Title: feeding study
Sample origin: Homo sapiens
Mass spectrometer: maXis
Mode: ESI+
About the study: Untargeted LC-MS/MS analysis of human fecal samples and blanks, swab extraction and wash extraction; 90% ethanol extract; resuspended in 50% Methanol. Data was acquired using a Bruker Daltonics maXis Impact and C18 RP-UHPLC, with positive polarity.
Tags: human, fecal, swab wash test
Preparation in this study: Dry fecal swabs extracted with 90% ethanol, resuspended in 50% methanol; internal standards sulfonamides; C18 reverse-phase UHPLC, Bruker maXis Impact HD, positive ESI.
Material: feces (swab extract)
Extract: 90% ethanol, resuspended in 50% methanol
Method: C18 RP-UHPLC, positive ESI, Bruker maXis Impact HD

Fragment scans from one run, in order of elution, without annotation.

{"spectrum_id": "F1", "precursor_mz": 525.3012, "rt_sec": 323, "peaks": [[180.101, 45], [209.080, 22], [216.124, 20], [233.124, 36], [257.125, 30], [275.138, 100], [326.181, 28], [340.199, 207], [341.201, 51], [356.230, 36], [368.196, 26], [382.208, 84], [383.214, 25], [386.205, 26], [398.204, 48], [400.220, 999], [401.222, 225], [402.226, 63], [465.279, 32], [507.292, 57], [525.295, 48]]}

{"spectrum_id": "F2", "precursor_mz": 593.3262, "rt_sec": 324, "peaks": [[123.041, 42], [124.076, 38], [133.085, 41], [180.100, 364], [181.104, 66], [301.151, 260], [302.154, 40], [303.167, 147], [325.156, 53], [343.162, 999], [344.167, 724], [345.173, 229], [346.179, 57], [393.206, 35], [411.219, 38], [466.229, 145], [467.230, 75], [468.241, 125], [469.251, 116], [470.259, 222], [591.310, 195], [593.326, 227]]}

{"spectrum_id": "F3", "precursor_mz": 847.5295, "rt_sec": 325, "peaks": [[135.115, 23], [161.131, 20], [189.161, 21], [195.137, 27], [215.176, 28], [235.167, 23], [247.165, 28], [261.182, 33], [263.199, 22], [275.198, 28], [321.254, 39], [339.266, 115], [340.269, 35], [355.261, 21], [357.275, 999], [358.279, 285], [359.280, 33], [375.286, 24]]}

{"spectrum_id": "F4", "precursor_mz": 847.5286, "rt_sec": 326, "peaks": [[97.064, 24], [135.115, 23], [161.130, 41], [175.146, 25], [195.136, 28], [215.179, 39], [229.194, 22], [235.166, 25], [243.210, 24], [247.167, 27], [261.182, 28], [275.198, 32], [311.271, 29], [321.254, 33], [339.265, 133], [340.266, 33], [355.257, 23], [357.275, 999], [358.278, 273], [359.282, 42], [375.288, 28], [517.214, 27]]}

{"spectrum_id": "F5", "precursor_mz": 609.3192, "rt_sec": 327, "peaks": [[137.058, 77], [180.100, 999], [181.103, 182], [287.138, 244], [288.139, 77], [301.152, 537], [302.154, 80], [303.168, 171], [305.147, 321], [305.181, 91], [306.149, 85], [317.148, 91], [331.163, 97], [343.166, 128], [347.160, 63], [361.172, 256], [468.247, 90], [484.238, 429], [485.244, 151], [486.251, 200], [487.258, 67], [609.315, 89]]}

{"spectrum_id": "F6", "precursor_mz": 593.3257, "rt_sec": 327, "peaks": [[123.040, 41], [124.077, 36], [177.111, 40], [180.100, 511], [181.081, 36], [181.103, 46], [301.152, 334], [302.154, 75], [303.167, 180], [304.172, 32], [305.182, 36], [343.162, 999], [344.168, 649], [345.175, 203], [466.229, 157], [467.238, 62], [468.247, 121], [469.249, 112], [470.260, 139], [471.261, 39], [591.310, 135], [593.324, 219]]}

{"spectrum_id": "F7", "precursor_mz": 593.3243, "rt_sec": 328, "peaks": [[89.059, 85], [124.078, 76], [133.084, 114], [166.087, 40], [177.109, 51], [180.100, 524], [181.102, 79], [257.162, 46], [301.151, 253], [302.156, 68], [303.165, 187], [343.161, 999], [344.167, 668], [345.173, 212], [346.179, 61], [466.229, 110], [467.228, 57], [468.240, 123], [469.252, 112], [470.256, 170], [591.307, 162], [593.323, 227]]}

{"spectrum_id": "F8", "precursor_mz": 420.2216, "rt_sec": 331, "peaks": [[130.064, 179], [131.066, 21], [166.083, 318], [167.087, 30], [180.098, 96], [277.131, 23], [280.114, 28], [295.140, 999], [296.143, 183]]}

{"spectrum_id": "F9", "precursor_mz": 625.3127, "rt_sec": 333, "peaks": [[331.949, 22], [393.964, 36], [413.970, 20], [455.981, 30], [464.211, 32], [475.984, 34], [477.984, 45], [482.220, 36], [500.231, 48], [539.997, 131], [540.999, 25], [558.008, 41], [589.292, 20], [622.019, 999], [623.022, 257], [625.315, 23]]}

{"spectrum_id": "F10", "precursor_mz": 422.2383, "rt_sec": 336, "peaks": [[108.080, 53], [130.064, 999], [131.067, 135], [145.100, 52], [147.113, 32], [149.131, 30], [150.089, 48], [159.116, 26], [166.085, 28], [168.100, 442], [169.102, 63], [180.100, 306], [181.102, 37], [213.161, 27], [215.175, 27], [239.178, 26], [253.194, 29], [275.169, 36], [293.182, 57], [295.141, 73], [385.305, 121], [386.306, 46]]}

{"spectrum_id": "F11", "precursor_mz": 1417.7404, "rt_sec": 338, "peaks": [[339.265, 48], [357.275, 999], [358.278, 254], [359.282, 37], [375.285, 232], [376.289, 60], [473.251, 24], [749.563, 39], [750.565, 20], [767.573, 75], [768.578, 39], [785.583, 21], [847.529, 45], [848.532, 25], [865.538, 50], [866.541, 29]]}

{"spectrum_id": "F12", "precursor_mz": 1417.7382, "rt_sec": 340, "peaks": [[339.266, 48], [357.275, 999], [358.278, 243], [359.281, 39], [375.285, 240], [376.289, 66], [473.248, 27], [749.561, 37], [750.566, 23], [767.572, 71], [768.577, 35], [785.587, 24], [847.529, 44], [848.532, 22], [865.539, 46], [866.541, 22]]}

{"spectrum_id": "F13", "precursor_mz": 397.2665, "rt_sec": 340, "peaks": [[93.070, 37], [95.085, 69], [97.065, 47], [107.085, 60], [109.099, 42], [121.099, 66], [123.079, 57], [133.101, 42], [135.114, 49], [147.114, 52], [149.130, 60], [159.115, 70], [161.130, 54], [175.146, 50], [177.161, 37], [180.100, 40], [195.135, 71], [215.177, 74], [274.142, 61], [321.254, 36], [357.277, 171], [397.266, 999]]}

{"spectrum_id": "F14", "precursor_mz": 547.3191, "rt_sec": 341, "peaks": [[123.077, 27], [180.099, 29], [255.146, 340], [256.150, 45], [257.165, 29], [271.142, 28], [299.172, 42], [348.204, 59], [349.206, 25], [362.218, 170], [363.223, 38], [377.241, 90], [378.247, 36], [403.220, 38], [420.223, 374], [421.229, 268], [422.238, 999], [423.241, 283], [424.244, 40], [511.192, 32], [545.307, 73], [547.321, 166]]}

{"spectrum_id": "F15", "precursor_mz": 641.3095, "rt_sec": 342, "peaks": [[97.064, 101], [123.078, 97], [166.087, 112], [169.085, 90], [209.075, 147], [223.089, 128], [273.154, 87], [295.142, 88], [301.152, 999], [302.151, 257], [303.166, 116], [337.158, 86], [341.159, 92], [371.156, 91], [413.164, 378], [414.166, 89], [429.154, 150], [430.185, 93], [431.174, 347], [432.180, 111], [516.221, 262], [639.318, 98]]}

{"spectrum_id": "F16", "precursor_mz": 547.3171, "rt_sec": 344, "peaks": [[109.063, 107], [123.041, 95], [151.071, 91], [169.083, 109], [179.105, 94], [180.100, 361], [209.076, 130], [255.143, 146], [256.147, 114], [257.162, 93], [267.119, 92], [297.155, 95], [299.171, 522], [300.174, 138], [362.219, 147], [377.245, 92], [420.221, 368], [421.230, 288], [422.239, 999], [423.237, 221], [511.192, 116], [545.315, 174]]}

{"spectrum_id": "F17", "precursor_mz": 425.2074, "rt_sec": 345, "peaks": [[95.048, 128], [97.063, 130], [99.042, 115], [109.098, 106], [123.040, 292], [123.079, 212], [131.084, 126], [135.115, 154], [139.074, 125], [147.113, 141], [166.081, 112], [181.083, 140], [195.095, 154], [209.076, 125], [237.108, 256], [251.116, 129], [255.146, 134], [283.141, 165], [295.149, 129], [301.151, 999], [302.153, 113], [423.192, 114]]}

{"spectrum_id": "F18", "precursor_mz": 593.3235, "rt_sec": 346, "peaks": [[124.074, 56], [180.099, 999], [181.102, 116], [303.166, 609], [304.169, 123], [343.160, 119], [344.167, 102], [468.242, 104], [469.245, 33]]}

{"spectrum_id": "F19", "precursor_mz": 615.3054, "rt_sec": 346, "peaks": [[123.039, 23], [146.056, 54], [180.100, 85], [190.080, 23], [202.081, 453], [203.085, 56], [281.157, 46], [303.165, 53], [313.148, 999], [314.151, 197], [325.147, 502], [326.153, 82], [327.154, 20], [367.158, 38], [490.224, 78], [615.305, 360]]}

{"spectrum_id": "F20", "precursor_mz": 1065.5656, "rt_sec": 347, "peaks": [[180.099, 134], [303.165, 999], [304.169, 191], [305.173, 26], [468.242, 146], [469.244, 37], [593.323, 300], [594.327, 130], [595.333, 35], [615.306, 56]]}

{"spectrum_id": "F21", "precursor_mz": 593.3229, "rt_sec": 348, "peaks": [[124.074, 57], [180.099, 999], [181.102, 114], [303.165, 484], [304.168, 87], [343.160, 80], [344.167, 67], [345.173, 24], [468.241, 58], [470.257, 31]]}

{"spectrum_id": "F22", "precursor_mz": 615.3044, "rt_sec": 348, "peaks": [[146.055, 49], [148.070, 35], [180.099, 158], [181.102, 25], [190.080, 28], [202.080, 609], [203.083, 62], [281.158, 35], [303.165, 61], [313.147, 999], [314.151, 175], [315.162, 337], [316.164, 49], [325.147, 510], [326.150, 83], [327.161, 103], [347.124, 28], [367.157, 29], [490.222, 29], [492.239, 30], [508.202, 24], [615.303, 126]]}

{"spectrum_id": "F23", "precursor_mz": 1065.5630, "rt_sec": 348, "peaks": [[180.099, 334], [181.102, 29], [303.165, 999], [304.169, 181], [305.181, 249], [306.185, 32], [313.146, 28], [468.242, 41], [470.258, 92], [471.259, 26], [593.323, 112], [594.324, 40], [595.338, 393], [596.343, 131], [597.347, 26], [615.303, 33], [617.320, 153], [618.324, 55], [633.282, 23]]}

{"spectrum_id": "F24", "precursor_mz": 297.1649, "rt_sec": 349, "peaks": [[81.068, 31], [83.084, 34], [106.064, 51], [108.080, 112], [110.058, 41], [120.079, 71], [121.088, 52], [124.074, 91], [126.089, 156], [131.070, 134], [138.089, 80], [148.073, 41], [150.089, 55], [154.073, 72], [164.067, 47], [166.084, 999], [167.086, 92], [168.099, 183], [180.099, 957], [181.103, 117], [212.125, 32], [285.155, 71]]}

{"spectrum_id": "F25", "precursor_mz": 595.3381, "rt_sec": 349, "peaks": [[124.074, 56], [180.099, 999], [181.102, 179], [303.165, 446], [304.168, 87], [305.179, 40], [345.175, 50], [470.257, 83], [471.260, 26]]}

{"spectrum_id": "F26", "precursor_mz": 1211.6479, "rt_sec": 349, "peaks": [[202.080, 28], [313.147, 238], [314.150, 44], [315.162, 79], [325.147, 166], [326.150, 33], [327.162, 35], [615.304, 408], [616.307, 179], [617.319, 999], [618.322, 364], [619.315, 92], [620.311, 22]]}

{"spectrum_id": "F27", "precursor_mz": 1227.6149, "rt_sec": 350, "peaks": [[303.165, 58], [347.125, 54], [454.192, 62], [508.204, 199], [509.204, 54], [510.215, 46], [615.304, 45], [617.283, 154], [618.281, 44], [619.295, 63], [631.269, 621], [632.272, 303], [633.285, 999], [634.287, 372], [635.288, 86], [637.285, 299], [638.287, 103], [639.301, 158], [1223.585, 40], [1224.588, 78], [1225.600, 448], [1227.612, 435]]}

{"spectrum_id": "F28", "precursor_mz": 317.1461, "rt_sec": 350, "peaks": [[105.031, 21], [120.079, 99], [121.086, 64], [123.078, 44], [124.074, 100], [136.109, 27], [138.089, 88], [149.058, 21], [162.090, 41], [166.086, 43], [180.099, 999], [181.102, 60], [204.030, 171], [206.044, 118], [210.039, 27], [222.040, 211], [224.057, 97], [240.050, 178], [241.053, 34], [242.066, 82], [256.258, 27], [258.060, 59]]}

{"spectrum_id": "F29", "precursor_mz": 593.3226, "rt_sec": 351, "peaks": [[124.074, 68], [180.099, 999], [181.102, 136], [303.165, 567], [304.168, 102], [343.160, 91], [344.166, 68], [345.173, 28], [468.241, 68], [470.256, 31]]}

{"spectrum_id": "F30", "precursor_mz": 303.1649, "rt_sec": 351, "peaks": [[81.057, 26], [96.079, 51], [106.064, 32], [120.079, 78], [121.086, 58], [124.073, 257], [134.094, 29], [136.109, 21], [138.089, 103], [162.087, 37], [180.099, 999], [181.103, 95], [182.104, 24], [240.228, 28]]}

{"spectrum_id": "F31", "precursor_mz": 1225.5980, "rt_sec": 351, "peaks": [[303.165, 52], [347.121, 46], [365.134, 44], [508.203, 135], [509.205, 29], [615.305, 35], [617.281, 130], [618.287, 28], [631.269, 999], [632.273, 359], [633.283, 328], [634.287, 98], [635.288, 44], [637.286, 245], [638.289, 50], [639.302, 25], [1223.583, 240], [1225.596, 342]]}

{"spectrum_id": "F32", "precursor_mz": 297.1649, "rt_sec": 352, "peaks": [[106.063, 109], [108.078, 90], [110.059, 179], [120.078, 100], [124.073, 146], [125.081, 175], [126.089, 163], [131.071, 627], [132.078, 80], [134.093, 63], [136.074, 96], [138.089, 102], [140.075, 73], [154.073, 255], [164.068, 100], [166.083, 999], [168.099, 98], [179.091, 95], [180.099, 802], [181.102, 91], [271.139, 141], [285.154, 93]]}

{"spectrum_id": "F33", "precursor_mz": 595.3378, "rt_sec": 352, "peaks": [[124.074, 37], [180.099, 999], [181.102, 136], [303.165, 328], [304.168, 61], [305.180, 45], [343.160, 28], [344.166, 26], [345.175, 21], [468.242, 22], [470.257, 31]]}

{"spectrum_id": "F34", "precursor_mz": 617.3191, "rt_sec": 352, "peaks": [[146.055, 32], [148.071, 120], [180.099, 366], [181.102, 46], [202.081, 884], [203.084, 72], [303.166, 49], [313.147, 741], [314.150, 125], [315.162, 999], [316.165, 174], [325.147, 318], [326.150, 78], [327.161, 310], [328.166, 49], [331.127, 36], [349.139, 38], [367.148, 63], [510.220, 31], [539.997, 86], [615.303, 86], [617.319, 188]]}

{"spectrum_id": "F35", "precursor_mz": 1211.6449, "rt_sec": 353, "peaks": [[202.081, 63], [313.147, 245], [314.150, 41], [315.163, 334], [316.166, 49], [325.148, 153], [326.150, 32], [327.163, 169], [328.166, 24], [615.304, 490], [616.308, 190], [617.319, 999], [618.323, 342], [619.335, 974], [620.338, 320], [621.322, 59], [637.333, 20]]}

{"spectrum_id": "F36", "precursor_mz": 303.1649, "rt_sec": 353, "peaks": [[83.085, 25], [91.052, 23], [96.080, 45], [106.062, 38], [107.084, 28], [109.062, 28], [109.099, 46], [115.073, 23], [119.083, 23], [120.078, 98], [121.087, 47], [123.079, 32], [124.074, 114], [135.078, 24], [135.114, 25], [138.090, 121], [159.114, 23], [162.086, 34], [163.110, 24], [165.051, 28], [180.099, 999], [181.103, 78]]}

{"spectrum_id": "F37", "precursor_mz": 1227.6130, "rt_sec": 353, "peaks": [[180.099, 95], [305.181, 47], [349.136, 54], [367.148, 88], [454.196, 54], [456.209, 85], [508.204, 217], [509.209, 57], [510.219, 460], [511.219, 137], [617.284, 78], [619.330, 56], [631.268, 496], [632.274, 189], [633.284, 940], [634.288, 272], [635.299, 999], [636.302, 345], [637.290, 184], [639.300, 99], [1225.598, 84], [1227.614, 371]]}

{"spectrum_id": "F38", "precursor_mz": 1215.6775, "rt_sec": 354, "peaks": [[180.098, 36], [202.080, 64], [303.167, 21], [305.182, 23], [313.148, 144], [315.163, 405], [316.166, 62], [325.147, 130], [326.153, 25], [327.162, 189], [328.166, 32], [615.305, 168], [616.311, 101], [617.318, 575], [618.321, 222], [619.335, 999], [620.337, 372], [621.319, 196], [622.314, 60], [635.308, 36], [637.328, 48]]}

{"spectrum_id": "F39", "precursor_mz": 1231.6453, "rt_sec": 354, "peaks": [[456.212, 156], [508.203, 169], [510.219, 555], [511.220, 154], [617.284, 244], [619.293, 250], [621.311, 264], [631.271, 313], [632.271, 206], [633.283, 877], [634.292, 307], [635.301, 999], [636.305, 364], [637.289, 456], [638.290, 144], [639.304, 517], [640.304, 162], [641.318, 444], [1227.617, 164], [1228.622, 205], [1229.630, 597], [1231.645, 665]]}

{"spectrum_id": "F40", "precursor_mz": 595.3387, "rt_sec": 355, "peaks": [[124.074, 26], [180.099, 999], [181.102, 111], [303.166, 239], [304.169, 44], [305.180, 34], [343.161, 20], [470.257, 26]]}

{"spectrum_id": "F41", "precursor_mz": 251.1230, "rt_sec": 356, "peaks": [[91.053, 69], [107.083, 88], [111.041, 40], [118.074, 41], [119.084, 52], [121.027, 115], [121.101, 63], [123.079, 136], [130.074, 47], [131.085, 38], [135.042, 310], [136.046, 46], [137.093, 87], [139.037, 517], [145.099, 40], [153.052, 807], [163.110, 52], [173.096, 40], [193.079, 56], [195.097, 55], [209.114, 999], [210.118, 69]]}

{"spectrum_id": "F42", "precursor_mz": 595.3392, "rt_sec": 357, "peaks": [[124.074, 26], [180.099, 999], [181.102, 105], [303.166, 256], [304.169, 55], [305.180, 36], [343.161, 25], [344.167, 23], [468.242, 23], [470.257, 24]]}

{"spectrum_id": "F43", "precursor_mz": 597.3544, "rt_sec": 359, "peaks": [[180.099, 999], [181.103, 127], [303.166, 118], [304.168, 33], [305.180, 53], [470.258, 23]]}

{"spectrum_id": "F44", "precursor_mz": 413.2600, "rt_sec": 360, "peaks": [[81.069, 122], [97.064, 229], [113.058, 116], [119.082, 141], [121.097, 165], [123.077, 193], [133.099, 214], [135.114, 141], [137.095, 145], [145.100, 324], [147.115, 157], [151.112, 111], [159.114, 225], [161.130, 238], [169.087, 157], [201.160, 249], [209.073, 115], [213.160, 200], [215.177, 150], [241.193, 163], [367.294, 115], [413.259, 999]]}

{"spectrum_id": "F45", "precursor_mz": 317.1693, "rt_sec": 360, "peaks": [[95.049, 27], [105.069, 66], [119.048, 25], [119.084, 64], [121.099, 33], [123.078, 65], [125.060, 28], [133.063, 445], [134.070, 110], [135.077, 49], [147.078, 44], [149.058, 149], [151.073, 125], [161.058, 151], [162.064, 227], [163.070, 47], [175.110, 46], [179.068, 999], [180.071, 62], [219.098, 115], [299.157, 38], [317.170, 431]]}

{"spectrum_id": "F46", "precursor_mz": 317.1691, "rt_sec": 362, "peaks": [[91.053, 54], [95.083, 43], [97.063, 64], [105.068, 154], [107.084, 46], [109.099, 53], [119.084, 72], [123.079, 107], [133.062, 447], [134.069, 169], [135.077, 83], [149.057, 179], [150.059, 50], [151.072, 129], [160.085, 53], [161.058, 120], [162.065, 268], [175.108, 114], [179.067, 999], [180.072, 71], [219.099, 91], [317.170, 319]]}

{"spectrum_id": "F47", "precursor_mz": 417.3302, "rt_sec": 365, "peaks": [[95.084, 213], [105.067, 192], [107.084, 345], [109.099, 305], [119.083, 223], [121.099, 219], [133.098, 247], [135.116, 505], [145.098, 173], [147.115, 433], [149.130, 282], [159.115, 303], [161.130, 277], [173.131, 235], [187.145, 206], [201.160, 181], [211.144, 313], [215.176, 256], [357.274, 999], [358.276, 327], [381.307, 293], [415.275, 204]]}

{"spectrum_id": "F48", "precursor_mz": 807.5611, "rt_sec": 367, "peaks": [[123.040, 22], [123.079, 24], [137.056, 21], [197.077, 25], [413.174, 20], [413.260, 999], [414.263, 426], [415.187, 30], [415.274, 411], [416.279, 98], [431.268, 34]]}

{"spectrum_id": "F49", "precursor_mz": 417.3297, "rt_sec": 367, "peaks": [[95.085, 230], [105.069, 173], [107.084, 256], [109.099, 258], [119.083, 235], [121.099, 482], [133.098, 237], [135.116, 437], [145.099, 270], [147.114, 539], [159.115, 241], [161.130, 580], [175.146, 339], [187.146, 191], [201.160, 213], [247.165, 232], [339.262, 229], [357.273, 999], [358.276, 326], [381.311, 192], [414.264, 343], [415.271, 464]]}

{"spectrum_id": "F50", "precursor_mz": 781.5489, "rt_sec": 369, "peaks": [[145.099, 27], [215.177, 27], [245.149, 28], [309.253, 549], [310.257, 143], [319.238, 28], [327.263, 29], [337.248, 205], [338.252, 56], [355.258, 837], [356.262, 226], [357.266, 31], [373.268, 999], [374.272, 288], [375.275, 39], [391.279, 391], [392.282, 108]]}

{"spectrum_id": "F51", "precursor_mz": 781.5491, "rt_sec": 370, "peaks": [[99.044, 31], [113.057, 41], [123.039, 32], [123.078, 33], [137.095, 31], [181.082, 27], [215.178, 34], [295.201, 30], [309.254, 574], [310.257, 133], [327.260, 44], [337.249, 225], [338.249, 74], [355.258, 870], [356.264, 211], [357.273, 127], [371.253, 38], [373.268, 999], [374.273, 318], [375.273, 49], [391.279, 472], [392.282, 97]]}

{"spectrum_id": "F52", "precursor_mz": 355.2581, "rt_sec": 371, "peaks": [[81.070, 260], [95.084, 401], [105.068, 285], [107.085, 421], [109.099, 299], [119.084, 400], [121.100, 410], [133.099, 609], [135.116, 648], [145.099, 999], [147.115, 695], [149.130, 693], [159.114, 320], [161.131, 414], [163.146, 270], [175.146, 324], [199.145, 312], [201.160, 440], [215.177, 372], [261.181, 277], [309.254, 887], [355.262, 255]]}

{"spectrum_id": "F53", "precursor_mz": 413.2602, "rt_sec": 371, "peaks": [[95.085, 62], [105.070, 48], [107.085, 99], [109.100, 52], [121.098, 40], [123.080, 76], [133.100, 73], [135.077, 47], [135.116, 69], [137.057, 46], [147.113, 60], [149.129, 45], [159.116, 43], [161.133, 42], [199.145, 55], [201.159, 47], [215.174, 42], [357.270, 49], [381.308, 46], [397.303, 84], [411.242, 135], [413.261, 999]]}

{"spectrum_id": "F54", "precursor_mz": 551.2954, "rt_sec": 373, "peaks": [[121.099, 47], [135.114, 71], [175.146, 51], [177.161, 54], [181.080, 35], [189.161, 102], [217.155, 86], [235.166, 101], [263.160, 55], [271.201, 40], [300.178, 71], [315.120, 40], [317.209, 129], [407.326, 53], [412.180, 127], [413.186, 38], [453.330, 142], [454.333, 73], [471.342, 72], [505.296, 40], [549.343, 43], [551.295, 999]]}

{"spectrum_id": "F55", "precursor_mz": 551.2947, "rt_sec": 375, "peaks": [[123.040, 113], [123.079, 146], [136.111, 122], [177.160, 74], [180.099, 366], [181.103, 98], [189.161, 123], [209.074, 71], [217.155, 75], [237.108, 87], [259.177, 161], [263.159, 71], [299.173, 124], [300.179, 180], [303.167, 184], [317.207, 170], [412.184, 179], [424.248, 75], [453.327, 158], [471.341, 87], [549.361, 78], [551.296, 999]]}

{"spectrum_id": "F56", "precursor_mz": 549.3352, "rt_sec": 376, "peaks": [[124.074, 141], [136.110, 560], [137.113, 80], [164.068, 47], [180.099, 999], [181.103, 119], [259.177, 444], [260.180, 84], [299.171, 293], [300.178, 210], [301.181, 31], [303.166, 435], [304.170, 77], [424.254, 150], [425.257, 45]]}

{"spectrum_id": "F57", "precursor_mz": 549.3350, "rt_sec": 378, "peaks": [[124.074, 124], [136.110, 528], [137.113, 54], [164.068, 39], [180.099, 999], [181.103, 98], [259.177, 393], [260.180, 52], [299.171, 294], [300.177, 208], [301.182, 35], [303.166, 359], [304.170, 59], [424.253, 122], [425.258, 33]]}

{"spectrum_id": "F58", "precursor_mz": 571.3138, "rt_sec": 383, "peaks": [[123.040, 597], [123.079, 396], [137.055, 274], [177.088, 224], [181.080, 428], [197.075, 168], [202.081, 928], [209.075, 172], [211.090, 239], [223.091, 216], [237.107, 347], [253.138, 166], [255.114, 179], [281.157, 248], [295.147, 192], [313.148, 999], [314.158, 232], [315.160, 280], [325.148, 686], [326.153, 195], [327.161, 192], [571.315, 373]]}

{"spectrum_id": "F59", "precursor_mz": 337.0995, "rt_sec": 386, "peaks": [[93.068, 28], [97.064, 35], [105.072, 41], [109.103, 23], [123.078, 61], [133.098, 38], [143.085, 30], [149.134, 22], [159.114, 29], [163.110, 21], [169.092, 20], [173.132, 32], [193.077, 21], [213.159, 25], [227.181, 23], [265.194, 24], [277.139, 35], [279.205, 25], [321.253, 113], [335.177, 31], [335.215, 29], [337.099, 999]]}

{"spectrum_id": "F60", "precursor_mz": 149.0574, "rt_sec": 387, "peaks": [[77.038, 273], [78.042, 22], [81.033, 20], [95.048, 143], [105.032, 999], [106.035, 80], [149.057, 134]]}

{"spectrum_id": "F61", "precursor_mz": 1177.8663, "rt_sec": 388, "peaks": [[339.263, 70], [357.274, 999], [358.277, 309], [359.280, 39], [375.284, 209], [376.287, 57], [393.294, 24], [767.569, 34], [785.579, 168], [786.583, 95], [787.587, 24]]}

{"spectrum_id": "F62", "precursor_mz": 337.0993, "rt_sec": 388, "peaks": [[105.069, 110], [107.083, 172], [133.099, 143], [145.098, 120], [147.115, 154], [157.098, 170], [159.115, 279], [161.129, 160], [171.115, 113], [173.130, 145], [187.146, 109], [199.145, 110], [211.146, 154], [213.160, 127], [225.161, 136], [227.176, 139], [229.191, 115], [241.192, 151], [265.191, 150], [279.209, 110], [321.253, 864], [337.099, 999]]}

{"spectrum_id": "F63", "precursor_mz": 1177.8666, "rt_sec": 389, "peaks": [[339.264, 63], [357.274, 999], [358.277, 263], [359.281, 35], [375.284, 165], [376.288, 44], [767.569, 23], [785.580, 118], [786.584, 62]]}
